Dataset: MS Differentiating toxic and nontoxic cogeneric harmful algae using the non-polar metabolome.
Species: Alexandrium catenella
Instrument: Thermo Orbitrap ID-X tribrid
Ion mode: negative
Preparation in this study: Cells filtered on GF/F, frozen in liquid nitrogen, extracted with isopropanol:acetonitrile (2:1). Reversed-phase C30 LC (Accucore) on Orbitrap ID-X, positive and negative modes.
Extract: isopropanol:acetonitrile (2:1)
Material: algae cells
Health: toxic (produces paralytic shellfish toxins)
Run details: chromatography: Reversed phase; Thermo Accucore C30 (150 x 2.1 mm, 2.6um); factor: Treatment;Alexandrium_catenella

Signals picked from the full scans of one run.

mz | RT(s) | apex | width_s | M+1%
869.542 | 214 | 3.9e5 | 4 | 48
1981.268 | 214 | 2.0e5 | 3 | 98
625.422 | 214 | 1.9e5 | 6 | -
933.539 | 214 | 1.5e5 | 4 | 56
1189.636 | 214 | 1.4e5 | 4 | 66
467.422 | 215 | 2.6e5 | 3 | -
639.438 | 215 | 2.4e5 | 2 | -
970.612 | 215 | 1.2e5 | 4 | 47
1495.059 | 215 | 1.2e5 | 3 | 85
1498.102 | 215 | 1.0e5 | 3 | -
949.570 | 215 | 1.0e5 | 7 | 76
702.503 | 215 | 9.7e4 | 12 | -
1028.669 | 215 | 9.2e4 | 3 | -
1634.192 | 215 | 3.4e5 | 3 | 83
894.587 | 215 | 2.3e5 | 7 | 51
1764.233 | 215 | 1.8e5 | 3 | 117
1010.658 | 215 | 1.7e5 | 4 | 53
1851.226 | 215 | 9.2e4 | 3 | 132
951.235 | 216 | 5.6e5 | 4 | 81
874.536 | 216 | 4.0e5 | 7 | -
972.603 | 216 | 2.6e5 | 4 | 82
764.545 | 216 | 1.5e5 | 4 | 47
1504.150 | 216 | 1.5e5 | 3 | 84
1741.138 | 216 | 1.4e5 | 3 | 86
1367.056 | 216 | 9.8e4 | 3 | 79
700.492 | 216 | 9.4e4 | 3 | -
842.561 | 216 | 3.0e5 | 4 | 39
766.524 | 216 | 3.0e5 | 5 | 39
701.500 | 216 | 1.9e5 | 12 | -
633.429 | 216 | 1.1e5 | 7 | 63
963.549 | 216 | 9.5e4 | 13 | 54
1611.094 | 217 | 1.4e5 | 3 | 103
949.534 | 217 | 2.1e5 | 7 | 67
905.544 | 217 | 1.9e5 | 4 | 86
930.632 | 217 | 1.6e5 | 3 | 67
1657.182 | 217 | 9.8e4 | 2 | -
751.473 | 217 | 9.5e4 | 5 | -
817.514 | 218 | 4.0e5 | 4 | 39
837.499 | 218 | 3.9e5 | 4 | 60
949.506 | 218 | 2.3e5 | 6 | 59
759.482 | 218 | 1.9e5 | 5 | 53
1526.135 | 218 | 1.5e5 | 3 | 79
877.513 | 218 | 1.1e5 | 6 | 77
1000.501 | 218 | 2.7e5 | 4 | 27
804.584 | 218 | 2.2e5 | 4 | 53
1633.079 | 218 | 1.8e5 | 4 | 115
883.489 | 218 | 1.1e5 | 3 | 66
826.533 | 219 | 2.4e5 | 5 | 70
696.542 | 219 | 2.4e5 | 4 | 35
1548.118 | 219 | 1.7e5 | 3 | 112
727.516 | 219 | 1.6e5 | 12 | 69
1521.073 | 219 | 1.1e5 | 3 | -
764.530 | 219 | 1.1e5 | 4 | -
341.145 | 219 | 1.0e5 | 10 | -
1213.695 | 219 | 8.9e4 | 4 | -
813.548 | 220 | 2.2e5 | 4 | 44
433.263 | 220 | 2.0e5 | 4 | -
662.500 | 220 | 1.4e5 | 6 | -
1327.690 | 220 | 1.1e5 | 4 | -
683.485 | 220 | 9.9e4 | 6 | -
810.520 | 220 | 9.4e4 | 3 | -
833.554 | 220 | 3.8e5 | 5 | 57
660.461 | 220 | 3.6e5 | 6 | 48
777.488 | 220 | 2.4e5 | 6 | -
702.472 | 220 | 2.4e5 | 5 | 57
723.465 | 220 | 1.7e5 | 4 | -
806.542 | 220 | 1.6e5 | 6 | -
853.569 | 220 | 1.5e5 | 6 | -
923.098 | 220 | 1.2e5 | 4 | -
907.535 | 220 | 1.2e5 | 4 | -
405.071 | 220 | 1.1e5 | 12 | -
538.348 | 220 | 9.4e4 | 4 | -
835.569 | 221 | 4.7e5 | 5 | 52
724.468 | 221 | 1.4e5 | 3 | -
917.545 | 221 | 1.1e5 | 7 | 58
332.998 | 221 | 1.1e5 | 16 | -
847.569 | 221 | 2.4e5 | 5 | -
700.492 | 221 | 1.1e5 | 3 | -
823.569 | 221 | 9.1e4 | 3 | -
663.495 | 221 | 9.0e4 | 6 | -
709.501 | 222 | 4.7e5 | 6 | 42
931.523 | 222 | 4.6e5 | 4 | 60
897.589 | 222 | 3.0e5 | 4 | 55
1093.303 | 222 | 2.1e5 | 3 | 41
345.104 | 222 | 1.6e5 | 10 | -
778.493 | 222 | 1.5e5 | 7 | 43
455.422 | 222 | 1.4e5 | 4 | -
716.487 | 222 | 1.4e5 | 4 | -
795.527 | 222 | 1.3e5 | 4 | -
159.975 | 222 | 1.2e5 | 7 | -
174.956 | 222 | 1.2e5 | 10 | -
320.998 | 222 | 9.6e4 | 9 | -
440.998 | 222 | 9.4e4 | 13 | -
993.597 | 222 | 9.2e4 | 7 | 82
226.995 | 222 | 9.1e4 | 11 | -
1023.621 | 222 | 9.0e4 | 9 | -
770.498 | 222 | 3.6e5 | 4 | 38
913.498 | 222 | 3.1e5 | 3 | 82
958.611 | 222 | 2.8e5 | 5 | 53
746.469 | 222 | 2.5e5 | 4 | -
664.516 | 222 | 2.3e5 | 6 | 44
562.447 | 222 | 2.1e5 | 4 | 44
811.498 | 222 | 2.1e5 | 4 | 78
794.543 | 222 | 1.8e5 | 6 | 51
821.482 | 222 | 1.7e5 | 6 | 59
686.477 | 222 | 1.3e5 | 4 | -
381.337 | 222 | 1.2e5 | 4 | -
887.600 | 222 | 1.2e5 | 4 | -
601.029 | 222 | 1.2e5 | 11 | -
367.264 | 222 | 1.1e5 | 11 | -
874.524 | 222 | 1.1e5 | 3 | -
259.002 | 222 | 1.1e5 | 17 | -
845.542 | 222 | 9.0e4 | 4 | -
582.473 | 223 | 2.2e5 | 8 | 49
293.176 | 223 | 2.2e5 | 9 | -
693.429 | 223 | 2.2e5 | 4 | 45
815.453 | 223 | 2.1e5 | 3 | 50
848.573 | 223 | 1.7e5 | 4 | -
843.583 | 223 | 1.2e5 | 8 | -
903.640 | 223 | 1.1e5 | 9 | -
505.011 | 223 | 1.1e5 | 10 | -
653.511 | 223 | 1.1e5 | 4 | -
887.562 | 223 | 1.0e5 | 4 | -
1031.561 | 223 | 1.0e5 | 5 | -
513.465 | 223 | 9.6e4 | 7 | -
1013.514 | 223 | 4.4e5 | 4 | 74
746.506 | 223 | 4.2e5 | 3 | 44
299.099 | 223 | 3.2e5 | 11 | -
821.533 | 223 | 2.3e5 | 3 | -
608.246 | 223 | 1.8e5 | 3 | -
806.498 | 223 | 1.6e5 | 6 | 53
903.596 | 223 | 1.5e5 | 5 | -
863.601 | 223 | 1.3e5 | 4 | -
933.539 | 223 | 1.3e5 | 6 | 70
695.525 | 223 | 1.3e5 | 4 | -
487.020 | 223 | 1.2e5 | 15 | -
479.091 | 223 | 9.7e4 | 7 | -
1161.636 | 223 | 9.2e4 | 3 | -
696.451 | 223 | 9.1e4 | 3 | -
385.010 | 223 | 9.0e4 | 16 | -
1239.651 | 224 | 2.0e5 | 4 | 58
991.604 | 224 | 1.2e5 | 3 | 55
783.482 | 224 | 1.0e5 | 4 | -
575.434 | 224 | 9.6e4 | 3 | -
715.498 | 225 | 1.9e5 | 4 | 38
842.579 | 225 | 1.8e5 | 6 | -
902.637 | 225 | 1.4e5 | 9 | -
355.019 | 225 | 1.3e5 | 14 | -
933.504 | 225 | 1.0e5 | 4 | 65
968.684 | 225 | 9.1e4 | 3 | -
545.027 | 225 | 8.9e4 | 3 | -
1071.633 | 225 | 5.1e5 | 4 | 60
1009.611 | 225 | 2.8e5 | 4 | 70
815.532 | 225 | 2.7e5 | 4 | 49
1043.561 | 225 | 1.3e5 | 6 | 59
861.499 | 225 | 1.2e5 | 3 | -
787.471 | 225 | 1.1e5 | 3 | -
719.483 | 226 | 5.6e5 | 4 | 38
1303.999 | 226 | 4.8e5 | 3 | 91
635.453 | 226 | 3.4e5 | 4 | 35
887.514 | 226 | 2.5e5 | 4 | 46
809.498 | 226 | 2.2e5 | 3 | 38
906.632 | 226 | 1.3e5 | 2 | 53
1427.028 | 226 | 1.0e5 | 3 | -
841.548 | 226 | 1.0e5 | 7 | -
1007.625 | 226 | 9.8e4 | 8 | 55
714.491 | 226 | 3.6e5 | 3 | -
1027.583 | 226 | 3.5e5 | 3 | 58
1566.093 | 226 | 2.8e5 | 3 | 104
794.488 | 226 | 2.4e5 | 3 | 49
949.567 | 226 | 2.2e5 | 4 | -
670.482 | 226 | 1.7e5 | 3 | -
1031.635 | 226 | 1.4e5 | 4 | 60
620.445 | 226 | 1.2e5 | 2 | -
606.474 | 226 | 9.5e4 | 3 | -
1037.551 | 226 | 9.2e4 | 3 | -
368.999 | 226 | 9.1e4 | 16 | -
765.516 | 227 | 3.9e5 | 4 | 45
732.482 | 227 | 3.4e5 | 4 | 50
880.598 | 227 | 2.9e5 | 13 | 32
748.498 | 227 | 2.1e5 | 3 | 54
698.461 | 227 | 1.4e5 | 2 | -
699.465 | 227 | 1.1e5 | 2 | -
830.535 | 227 | 2.6e5 | 4 | 58
1097.648 | 227 | 2.5e5 | 5 | 65
1451.093 | 228 | 4.6e5 | 3 | 97
1759.194 | 228 | 4.2e5 | 3 | 96
1619.124 | 228 | 9.7e4 | 5 | 89
916.534 | 228 | 9.6e4 | 3 | -
784.562 | 229 | 1.9e5 | 7 | -
784.574 | 230 | 2.8e5 | 6 | -
999.498 | 230 | 1.9e5 | 6 | 60
1712.180 | 230 | 1.2e5 | 8 | -
888.552 | 230 | 9.2e4 | 6 | -
851.624 | 231 | 1.6e5 | 7 | -
837.652 | 231 | 1.6e5 | 6 | -
593.432 | 231 | 2.1e5 | 5 | 27
173.436 | 231 | 1.9e5 | 7 | -
784.555 | 231 | 1.4e5 | 5 | 69
785.576 | 231 | 1.2e5 | 6 | 44
